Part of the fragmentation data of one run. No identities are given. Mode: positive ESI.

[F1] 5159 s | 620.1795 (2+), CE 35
# Dominant (over 60%)
470.0566
# Major (25 to 60%)
368.0899, 402.0353, 436.0048
# Minor (5 to 25%)
585.8592

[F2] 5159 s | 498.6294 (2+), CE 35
# Dominant (over 60%)
480.5881, 481.5141
# Major (25 to 60%)
318.2199, 342.4470, 395.2004, 430.2444, 453.2207, 454.1392, 457.0974, 463.4391
# Minor (5 to 25%)
326.6056, 385.0222, 400.4911, 434.2569

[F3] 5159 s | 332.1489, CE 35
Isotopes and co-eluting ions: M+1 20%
# Dominant (over 60%)
301.0103

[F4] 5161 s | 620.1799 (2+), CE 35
# Dominant (over 60%)
470.0238
# Major (25 to 60%)
368.0621, 402.0181, 436.0493
# Minor (5 to 25%)
585.7419, 587.4246

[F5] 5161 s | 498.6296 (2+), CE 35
# Dominant (over 60%)
411.4384, 429.9984, 430.8144, 480.3054, 481.5858
# Major (25 to 60%)
184.1143, 210.2169, 311.1157, 320.3780, 325.1052, 457.1619, 474.4775, 475.8124, 627.1987

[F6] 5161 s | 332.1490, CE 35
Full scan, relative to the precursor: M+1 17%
# Dominant (over 60%)
301.0773

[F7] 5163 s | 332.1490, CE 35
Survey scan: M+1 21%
# Dominant (over 60%)
301.0912

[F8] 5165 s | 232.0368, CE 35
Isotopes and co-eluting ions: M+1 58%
# Dominant (over 60%)
216.9830
# Major (25 to 60%)
218.0578
# Minor (5 to 25%)
173.0386

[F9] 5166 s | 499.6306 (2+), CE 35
# Dominant (over 60%)
465.1111
# Major (25 to 60%)
315.4358, 465.7130, 481.3811
# Minor (5 to 25%)
301.2804, 306.2010, 349.1378, 371.5061, 375.0819, 415.4239, 457.4278, 482.2792, 485.4036, 698.2815

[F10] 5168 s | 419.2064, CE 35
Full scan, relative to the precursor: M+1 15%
# Dominant (over 60%)
401.2858
# Major (25 to 60%)
189.0852
# Minor (5 to 25%)
151.0430, 173.0828, 229.1975, 239.1803, 243.2139, 301.1831, 323.3096, 335.3064, 359.2756, 373.1899, 391.2968, 400.4263

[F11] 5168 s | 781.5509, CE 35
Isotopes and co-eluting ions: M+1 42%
# Dominant (over 60%)
577.3069, 762.9394, 763.6648
# Major (25 to 60%)
392.0648, 525.0436, 586.1238, 591.8372, 629.7714, 631.2459, 660.0833, 680.0236, 737.5850, 745.0103, 771.8974

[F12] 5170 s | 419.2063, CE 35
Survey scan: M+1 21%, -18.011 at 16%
# Dominant (over 60%)
401.2558
# Major (25 to 60%)
189.1367
# Minor (5 to 25%)
151.0333, 169.0290, 225.2087, 229.1841, 243.2384, 335.1814, 359.2796, 373.2523
# Trace (up to 5%)
245.0423, 294.9231, 305.2938, 391.2942

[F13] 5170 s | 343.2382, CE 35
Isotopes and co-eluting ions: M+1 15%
# Dominant (over 60%)
284.3004, 325.2980
# Major (25 to 60%)
205.0327, 243.1530, 324.3806, 326.1895
# Minor (5 to 25%)
172.0247, 186.0616, 193.1180, 200.1302, 219.1408, 233.1755, 245.1256, 272.2825

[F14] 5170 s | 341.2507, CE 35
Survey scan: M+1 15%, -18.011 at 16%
# Dominant (over 60%)
323.3764
# Minor (5 to 25%)
247.2692
# Trace (up to 5%)
120.9944, 135.0729

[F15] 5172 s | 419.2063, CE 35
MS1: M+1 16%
# Dominant (over 60%)
401.2391
# Major (25 to 60%)
189.1548
# Minor (5 to 25%)
150.9670, 168.9248, 229.1933, 243.2026, 305.1933, 335.2835, 359.3352, 373.3534, 400.1322
# Trace (up to 5%)
230.9798

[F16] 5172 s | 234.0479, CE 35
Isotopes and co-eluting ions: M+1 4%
# Dominant (over 60%)
173.0061, 217.9862
# Minor (5 to 25%)
174.0117, 205.0823, 219.0194
# Trace (up to 5%)
189.0788

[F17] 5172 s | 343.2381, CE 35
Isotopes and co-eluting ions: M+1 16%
# Dominant (over 60%)
284.2384, 325.3090
# Major (25 to 60%)
186.0663, 205.0994, 243.1365, 245.2029, 324.3894, 326.3614
# Minor (5 to 25%)
172.0676, 193.1762, 200.1064, 233.1391, 272.3259, 301.1441

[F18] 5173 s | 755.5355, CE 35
# Dominant (over 60%)
387.1890, 454.9875, 686.0612, 737.1739
# Major (25 to 60%)
472.5771, 621.2486, 687.1442, 697.5640, 708.7468, 737.8482
# Minor (5 to 25%)
413.1700, 595.0270, 623.9689, 643.2626

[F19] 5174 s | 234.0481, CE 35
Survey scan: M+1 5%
# Dominant (over 60%)
172.9730, 218.0006
# Minor (5 to 25%)
174.0389, 205.0290, 218.9761
# Trace (up to 5%)
189.0025

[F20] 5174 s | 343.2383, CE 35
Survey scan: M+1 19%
# Dominant (over 60%)
284.2823, 325.2555
# Major (25 to 60%)
185.9990, 205.1581, 243.1072, 324.3284, 326.3110
# Minor (5 to 25%)
193.0754, 200.1430, 233.0892, 244.0989, 245.1221, 272.1146, 298.3127

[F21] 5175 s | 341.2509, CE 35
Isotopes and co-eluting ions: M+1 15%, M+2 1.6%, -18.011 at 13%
# Dominant (over 60%)
323.3585
# Minor (5 to 25%)
135.0731
# Trace (up to 5%)
121.0658

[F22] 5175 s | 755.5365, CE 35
# Dominant (over 60%)
455.0189, 657.6290
# Major (25 to 60%)
311.8602, 387.2518, 474.4938, 550.4404, 604.3675, 634.3963, 668.1734, 687.4483, 737.2617, 738.1946
# Minor (5 to 25%)
626.2934, 681.5133

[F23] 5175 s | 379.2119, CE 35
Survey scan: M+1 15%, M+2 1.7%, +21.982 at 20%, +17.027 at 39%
# Dominant (over 60%)
241.1509, 259.2397
# Major (25 to 60%)
170.9203, 231.0757, 277.2031, 301.3523, 361.0657
# Minor (5 to 25%)
157.0255, 161.1170, 175.0684, 185.0547, 199.1256, 203.1477, 319.2561

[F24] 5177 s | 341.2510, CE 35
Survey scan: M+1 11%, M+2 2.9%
# Dominant (over 60%)
323.2911
# Minor (5 to 25%)
135.1144, 247.2954
# Trace (up to 5%)
121.0295, 305.2029

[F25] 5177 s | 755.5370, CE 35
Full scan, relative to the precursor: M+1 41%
# Dominant (over 60%)
708.6815, 737.1407
# Major (25 to 60%)
387.0601, 424.7512, 605.2765, 689.5767, 726.5588, 737.9017
# Minor (5 to 25%)
447.4240, 568.7753, 614.6221, 687.0569, 694.5125, 712.4855

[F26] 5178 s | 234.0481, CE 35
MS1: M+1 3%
# Dominant (over 60%)
172.9681, 217.9740
# Minor (5 to 25%)
174.0486, 204.9958, 219.0836
# Trace (up to 5%)
189.0569

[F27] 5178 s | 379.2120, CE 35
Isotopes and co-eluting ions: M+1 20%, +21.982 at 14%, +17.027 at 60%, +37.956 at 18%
# Dominant (over 60%)
259.1303
# Major (25 to 60%)
157.0830, 241.1631, 277.1562, 301.2436, 319.2385, 361.3297
# Minor (5 to 25%)
145.1303, 161.0478, 189.1424, 199.0948, 203.1172, 231.2451, 267.1938

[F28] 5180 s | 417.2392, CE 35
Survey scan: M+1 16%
# Dominant (over 60%)
400.3465
# Major (25 to 60%)
239.1471, 389.3380, 399.2546
# Minor (5 to 25%)
144.0783, 210.0656, 265.1278, 267.0746, 274.2432, 322.3445, 340.3358, 371.1687, 372.2418, 382.3146

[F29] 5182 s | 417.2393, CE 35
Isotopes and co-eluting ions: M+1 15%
# Dominant (over 60%)
400.3548
# Major (25 to 60%)
239.0896, 389.3352, 399.3036
# Minor (5 to 25%)
144.0526, 210.1530, 265.1104, 267.0296, 274.2877, 322.2260, 340.3378, 357.3042, 382.2760
# Trace (up to 5%)
372.3285

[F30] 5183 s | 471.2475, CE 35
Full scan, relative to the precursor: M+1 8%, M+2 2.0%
# Dominant (over 60%)
430.0887
# Major (25 to 60%)
217.9563
# Minor (5 to 25%)
176.9148, 439.3038, 447.0713, 447.7813, 453.3266
# Trace (up to 5%)
384.4105

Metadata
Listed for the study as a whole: Petroselinum crispum, blank sample
Mass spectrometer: LTQ-FT (Thermo Fisher Scientific)
Sample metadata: cultivar: Paramount; organism: Petroselinum crispum; treatment: cultivation shelf grown; tissue: root
Dataset: LC-MS analysis of parsley
